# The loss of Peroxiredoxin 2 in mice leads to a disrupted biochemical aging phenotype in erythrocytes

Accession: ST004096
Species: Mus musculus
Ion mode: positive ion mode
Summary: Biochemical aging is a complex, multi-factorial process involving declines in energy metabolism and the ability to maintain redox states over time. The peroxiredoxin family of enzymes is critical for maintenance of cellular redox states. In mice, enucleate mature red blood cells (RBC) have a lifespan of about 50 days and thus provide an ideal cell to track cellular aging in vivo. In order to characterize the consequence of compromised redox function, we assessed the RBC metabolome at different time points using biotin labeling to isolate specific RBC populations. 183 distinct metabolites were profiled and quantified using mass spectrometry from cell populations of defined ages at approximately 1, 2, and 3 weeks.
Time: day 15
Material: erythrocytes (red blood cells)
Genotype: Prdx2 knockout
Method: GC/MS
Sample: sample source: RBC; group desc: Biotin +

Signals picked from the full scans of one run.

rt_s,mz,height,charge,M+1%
207,130.1,3.8e6,1,15
207,158.2,6.2e5,-,-
207,59.1,5.5e5,-,-
210,173.3,2.5e6,-,-
210,99.2,9.2e5,-,-
210,174.1,2.0e7,1,19
210,100.0,1.7e7,1,9
210,73.0,1.5e7,1,8
210,59.1,5.6e6,1,7
210,86.1,3.3e6,1,11
210,130.1,2.0e6,-,-
210,172.9,1.1e6,-,-
210,189.2,1.0e6,-,-
210,117.1,7.9e5,-,-
210,58.1,7.1e5,-,-
210,131.1,7.0e5,-,-
210,172.1,6.1e5,-,-
210,114.1,5.6e5,-,-
210,116.0,4.7e5,-,-
210,85.1,4.6e5,-,-
210,79.5,3.4e5,-,-
210,129.2,3.4e5,-,-
210,171.1,3.2e5,-,-
210,190.2,3.1e5,-,-
210,115.1,2.7e5,-,-
211,56.1,1.4e7,1,4
211,71.1,5.9e6,-,-
211,113.1,4.3e6,-,-
211,70.1,2.1e6,-,-
211,112.2,9.3e5,-,-
211,54.1,5.9e5,-,-
211,68.1,2.7e5,-,-
211,55.2,9.5e5,-,-
212,163.1,8.3e5,1,16
213,171.1,2.8e6,-,-
213,170.3,4.8e5,-,-
213,172.2,6.2e5,-,-
213,78.0,2.7e5,-,-
213,141.1,4.5e5,-,-
214,173.2,6.0e5,1,18
